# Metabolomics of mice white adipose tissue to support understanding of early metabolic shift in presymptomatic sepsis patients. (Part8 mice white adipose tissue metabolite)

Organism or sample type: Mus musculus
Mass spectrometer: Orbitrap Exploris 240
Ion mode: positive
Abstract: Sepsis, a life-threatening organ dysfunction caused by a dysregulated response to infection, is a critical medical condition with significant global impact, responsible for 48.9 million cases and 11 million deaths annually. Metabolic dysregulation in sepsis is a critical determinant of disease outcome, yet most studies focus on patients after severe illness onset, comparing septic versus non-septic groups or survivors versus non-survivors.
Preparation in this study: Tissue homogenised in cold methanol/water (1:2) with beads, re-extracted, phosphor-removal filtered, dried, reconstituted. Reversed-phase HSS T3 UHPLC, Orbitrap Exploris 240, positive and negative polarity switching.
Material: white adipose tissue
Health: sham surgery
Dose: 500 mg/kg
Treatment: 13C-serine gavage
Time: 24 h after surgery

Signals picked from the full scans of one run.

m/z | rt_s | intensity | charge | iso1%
132.958 | 3 | 1.4e6 | - | -
104.963 | 7 | 3.0e5 | - | -
150.969 | 8 | 9.6e5 | 1 | 2
88.968 | 8 | 1.7e5 | - | -
117.959 | 9 | 1.3e6 | - | -
79.956 | 11 | 4.4e5 | - | -
96.982 | 11 | 2.1e5 | - | -
81.954 | 11 | 2.1e5 | - | -
132.958 | 12 | 1.4e6 | - | -
417.840 | 13 | 1.7e5 | - | -
118.086 | 13 | 8.9e5 | - | -
173.029 | 13 | 2.6e5 | - | -
159.013 | 15 | 7.9e5 | - | -
431.819 | 20 | 5.0e5 | 1 | 19
118.086 | 21 | 9.0e5 | - | -
132.958 | 22 | 8.6e5 | - | -
400.800 | 24 | 1.9e5 | 1 | 20
118.086 | 30 | 8.3e5 | - | -
117.959 | 32 | 1.6e6 | - | -
150.969 | 32 | 3.4e5 | - | -
118.086 | 37 | 8.5e5 | - | -
462.825 | 40 | 3.3e5 | - | -
89.964 | 41 | 6.7e5 | - | -
264.873 | 42 | 3.0e5 | - | -
118.086 | 52 | 8.1e5 | - | -
89.964 | 52 | 7.6e5 | - | -
135.969 | 52 | 4.1e5 | 1 | 3
263.889 | 52 | 2.8e5 | - | -
176.972 | 52 | 2.0e5 | - | -
73.969 | 54 | 3.4e5 | - | -
204.220 | 55 | 1.5e6 | 1 | 11
293.119 | 55 | 1.4e6 | 1 | 12
265.145 | 55 | 1.4e6 | 1 | 10
112.112 | 55 | 1.3e6 | 1 | 7
449.078 | 55 | 1.2e6 | 1 | 21
256.134 | 55 | 8.2e5 | - | -
302.140 | 55 | 6.3e5 | - | -
259.143 | 55 | 5.0e5 | 1 | 12
301.153 | 55 | 2.6e5 | - | -
309.141 | 55 | 1.7e5 | - | -
217.239 | 55 | 5.2e5 | - | -
85.089 | 55 | 3.7e5 | - | -
172.992 | 55 | 2.0e5 | - | -
297.115 | 55 | 1.9e5 | - | -
93.602 | 55 | 1.6e5 | - | -
80.049 | 56 | 2.9e5 | - | -
118.966 | 56 | 1.9e5 | - | -
147.163 | 57 | 4.5e5 | 1 | 8
208.087 | 58 | 7.4e5 | 1 | 8
246.090 | 58 | 3.0e5 | - | -
117.959 | 59 | 1.4e6 | 1 | 1
75.092 | 59 | 5.9e5 | - | -
130.965 | 61 | 1.4e6 | - | -
234.961 | 61 | 9.0e5 | 1 | 13
218.984 | 61 | 7.0e5 | 1 | 21
116.986 | 61 | 5.9e5 | - | -
248.900 | 61 | 5.0e5 | - | -
68.982 | 61 | 4.1e5 | - | -
248.090 | 61 | 3.9e5 | 1 | 7
114.988 | 61 | 3.7e5 | - | -
147.014 | 61 | 2.2e5 | - | -
346.908 | 61 | 2.1e5 | - | -
137.030 | 61 | 1.5e5 | - | -
250.939 | 61 | 1.5e5 | - | -
86.993 | 61 | 1.3e6 | 1 | 13
216.951 | 61 | 1.3e6 | 1 | 13
101.008 | 61 | 1.1e6 | 1 | 13
105.003 | 61 | 8.4e5 | 1 | 14
102.970 | 61 | 7.8e5 | - | -
132.998 | 61 | 7.8e5 | 1 | 14
148.976 | 61 | 6.6e5 | - | -
232.928 | 61 | 6.0e5 | - | -
214.918 | 61 | 4.0e5 | - | -
232.999 | 61 | 3.1e5 | 1 | 23
254.084 | 61 | 2.9e5 | - | -
120.020 | 61 | 2.2e5 | - | -
230.890 | 61 | 2.1e5 | - | -
218.186 | 61 | 2.0e5 | - | -
198.940 | 61 | 2.0e5 | - | -
151.009 | 61 | 1.9e5 | - | -
86.009 | 61 | 1.9e5 | - | -
249.949 | 61 | 1.9e5 | - | -
89.107 | 62 | 2.8e5 | - | -
232.923 | 62 | 2.0e5 | 1 | 22
116.071 | 63 | 1.1e6 | - | -
133.097 | 63 | 1.0e6 | 1 | 5
115.087 | 63 | 3.9e5 | - | -
627.201 | 63 | 2.3e5 | - | -
70.065 | 63 | 2.1e5 | - | -
261.037 | 64 | 8.2e5 | 1 | 7
226.951 | 65 | 1.5e6 | - | -
130.086 | 65 | 1.2e6 | - | -
169.095 | 65 | 1.1e6 | - | -
191.077 | 65 | 1.1e6 | - | -
158.964 | 65 | 9.3e5 | - | -
298.187 | 65 | 8.7e5 | 1 | 15
83.060 | 65 | 2.7e5 | - | -
155.079 | 65 | 2.5e5 | - | -
206.886 | 65 | 1.5e6 | - | -
164.930 | 65 | 1.5e6 | - | -
